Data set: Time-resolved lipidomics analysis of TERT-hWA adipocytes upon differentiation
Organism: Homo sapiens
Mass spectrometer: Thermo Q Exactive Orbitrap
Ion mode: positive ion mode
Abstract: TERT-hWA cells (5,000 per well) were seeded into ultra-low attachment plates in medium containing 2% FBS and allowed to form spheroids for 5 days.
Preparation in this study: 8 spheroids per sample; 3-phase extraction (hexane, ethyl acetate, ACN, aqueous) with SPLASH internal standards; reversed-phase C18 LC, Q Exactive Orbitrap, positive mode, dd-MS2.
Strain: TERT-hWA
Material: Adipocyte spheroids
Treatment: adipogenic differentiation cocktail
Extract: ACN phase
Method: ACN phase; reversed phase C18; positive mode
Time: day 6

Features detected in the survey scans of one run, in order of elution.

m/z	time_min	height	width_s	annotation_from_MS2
419.317	1.94	2.9e5	11
488.359	1.94	2.8e5	11
820.600	1.94	1.9e5	11
300.290	1.99	3.6e5	16
776.574	1.99	3.5e5	10
444.333	1.99	2.4e5	10
732.548	2.03	4.9e5	10
400.306	2.03	1.8e5	13
688.522	2.07	7.2e5	13
426.322	2.07	1.9e5	11
570.423	2.07	1.7e5	11	C28H60NO10+
526.396	2.12	2.2e5	11	C26H56NO9+
644.495	2.16	9.4e5	13	C32H70NO11+
308.280	2.16	3.3e5	16
332.332	2.16	3.1e5	13
322.296	2.16	2.9e5	16
482.370	2.16	2.7e5	13	C24H52NO8+
291.253	2.16	1.6e5	35
600.469	2.21	1.3e6	11
678.480	2.21	3.4e5	11
556.443	2.25	1.7e6	11
634.453	2.25	5.4e5	13
434.170	2.25	2.8e5	11
438.343	2.25	2.8e5	11	C22H48NO7+
389.112	2.25	1.8e5	11
494.325	2.30	7.6e5	16
394.317	2.30	2.7e5	11
264.254	2.30	1.6e5	16	C14H34NO3+
512.417	2.34	1.9e6	13	C26H58NO8+
590.427	2.34	7.9e5	11
468.390	2.39	2.2e6	11
546.401	2.39	1.1e6	11	C29H56NO8+
448.291	2.39	4.5e5	11
403.233	2.39	2.6e5	11
425.215	2.39	1.8e5	11
463.343	2.43	2.2e5	11
424.364	2.48	2.2e6	11
502.375	2.48	1.3e6	11
502.294	2.48	2.9e5	13
380.337	2.52	1.7e6	13
458.348	2.52	1.5e6	13
373.238	2.52	3.8e5	11
441.331	2.52	2.1e5	11
486.380	2.52	2.1e5	13
363.311	2.52	1.9e5	13	C20H43O5+
326.378	2.56	1.6e6	13
419.317	2.56	2.1e5	11
414.322	2.61	1.3e6	11	C23H44NO5+
314.342	2.61	1.1e6	13
336.311	2.61	1.1e6	13	C18H42NO4+
364.343	2.61	5.4e5	13
442.353	2.61	3.3e5	11
776.574	2.61	2.8e5	11
319.285	2.61	2.1e5	13
353.267	2.61	1.8e5	11
732.548	2.65	4.4e5	11
482.325	2.70	7.9e5	16
370.296	2.70	7.1e5	13	C21H40NO4+
343.204	2.70	6.5e5	8	C18H32O4P+
284.332	2.70	5.9e5	16
388.262	2.70	5.4e5	8
398.327	2.70	4.5e5	13
320.316	2.70	3.7e5	13
688.522	2.74	5.5e5	11
644.495	2.79	8.3e5	11
600.469	2.87	9.9e5	11	C30H66NO10+
556.443	2.92	1.4e6	11
408.333	2.92	1.7e5	13
408.230	2.96	4.3e5	93
512.417	3.01	1.7e6	11	C26H58NO8+
402.358	3.01	1.6e6	11
399.359	3.05	3.0e5	11
414.184	3.05	2.2e5	571
372.348	3.05	1.8e5	11
468.390	3.09	2.0e6	11	C24H54NO7+
428.374	3.09	2.1e5	13	C25H50NO4+
364.306	3.09	1.9e5	13
424.364	3.18	1.9e6	11
530.349	3.18	3.6e5	8
502.317	3.18	1.8e5	8
380.337	3.27	1.7e6	11
508.189	3.27	4.8e5	11
480.158	3.27	3.6e5	11
306.301	3.27	2.9e5	75
363.311	3.27	2.6e5	11
463.131	3.27	2.3e5	13
496.340	3.32	1.1e6	16	LPC 16:0, C24H50NO7P [M+H]+
334.332	3.32	3.5e5	59
289.274	3.32	2.3e5	70
529.400	3.36	3.8e7	16
528.394	3.36	2.4e6	16
551.382	3.36	2.3e6	16
336.311	3.36	1.3e6	13	C18H42NO4+
364.342	3.36	6.2e5	13
319.284	3.36	4.5e5	13
619.369	3.36	2.8e5	16
522.356	3.40	1.1e6	16	LPC 18:1, C26H52NO7P [M+H]+
529.442	3.40	2.2e5	16
509.335	3.45	1.7e5	19
378.358	3.45	1.7e5	155
487.353	3.49	2.1e6	13
275.258	3.49	6.6e5	11
292.285	3.49	6.1e5	11
320.316	3.49	5.7e5	11
636.424	3.49	2.9e5	24
297.241	3.49	2.6e5	16
480.309	3.49	1.9e5	13	LPE 18:1, C23H46NO7P [M+H]+
359.222	3.54	3.4e6	11	C22H31O4+
404.280	3.54	1.1e6	11
315.232	3.54	9.2e5	11
682.364	3.63	7.1e5	11
654.333	3.63	6.3e5	14
394.353	3.63	5.3e5	91	C21H48NO5+
535.306	3.63	2.9e5	8
517.296	3.63	1.8e5	8
360.311	3.67	5.8e5	11
315.253	3.67	4.5e5	11	Dibutyl sebacate, C18H34O4 [M+H]+
332.280	3.67	2.6e5	11
337.235	3.67	2.2e5	11
342.373	3.85	3.1e5	16
716.553	3.90	2.1e5	13
672.526	3.94	3.5e5	13
312.363	3.94	2.1e5	104
404.301	3.98	3.7e7	11
432.332	3.98	3.1e7	11
409.256	3.98	1.5e7	11
425.230	3.98	4.3e6	8
499.342	3.98	3.4e6	8	C31H47O5+
544.400	3.98	3.0e6	8
271.191	3.98	3.0e6	8	C15H27O4+
481.332	3.98	6.0e5	8	C31H45O4+
521.324	3.98	6.0e5	8
418.317	3.98	5.4e5	8
460.364	3.98	1.8e5	8
446.348	3.98	1.8e5	8
628.500	4.03	4.2e5	11	C32H70NO10+
733.519	4.03	2.3e5	8
367.227	4.08	9.6e5	13	C24H31O3+
470.325	4.08	2.5e5	11
711.506	4.08	2.3e5	8
584.474	4.12	5.2e5	13
412.285	4.12	3.9e5	19
402.301	4.12	2.7e5	8
369.384	4.17	3.7e5	16
689.493	4.17	2.8e5	11
430.390	4.21	1.2e6	13
540.448	4.21	6.9e5	13
667.480	4.21	3.4e5	11
645.467	4.25	3.8e5	11
400.379	4.25	2.3e5	13	C24H50NO3+
496.422	4.30	7.9e5	13	C26H58NO7+
623.454	4.30	4.2e5	11
601.440	4.35	5.6e5	11
546.344	4.35	2.1e5	8
554.177	4.39	6.7e5	13
579.427	4.39	5.4e5	13
582.208	4.39	2.8e5	13
385.379	4.39	1.7e5	13
452.395	4.43	7.9e5	16
557.414	4.48	5.4e5	11
587.374	4.48	2.8e5	11
622.411	4.48	2.7e5	11
256.264	4.48	2.2e5	19
605.384	4.48	2.1e5	11
408.369	4.52	7.6e5	19
535.401	4.52	5.8e5	11
530.385	4.52	2.2e5	11
513.388	4.57	5.2e5	13
364.342	4.66	5.9e5	16
491.375	4.66	4.7e5	11
524.372	4.66	4.3e5	19	LPC 18:0, C26H54NO7P [M+H]+
392.374	4.66	2.0e5	16
469.362	4.70	3.4e5	13
431.385	4.79	3.2e5	11
408.310	4.79	2.8e5	16
447.348	4.79	2.5e5	11
393.290	4.83	2.5e5	29
348.347	4.83	2.0e5	16
303.290	4.83	1.8e5	16
374.222	4.88	2.1e5	11
832.636	4.88	1.7e5	11
384.348	4.88	1.6e5	94
548.394	4.92	1.8e5	11
788.610	4.97	1.7e5	19	C40H86NO13+
744.584	5.01	2.0e5	8
769.548	5.01	1.9e5	11
519.043	5.01	1.7e5	8
747.534	5.06	2.6e5	11
406.330	5.06	1.9e5	88	C23H45NNaO3+
726.023	5.10	2.8e5	11
700.558	5.10	1.9e5	14
431.385	5.15	3.9e5	11
703.509	5.15	3.7e5	11
681.495	5.19	5.2e5	11
656.532	5.19	1.8e5	16
659.482	5.24	5.0e5	14
637.469	5.28	5.3e5	14
448.321	5.28	3.0e5	11
612.505	5.28	2.1e5	11
300.896	5.33	2.5e5	522
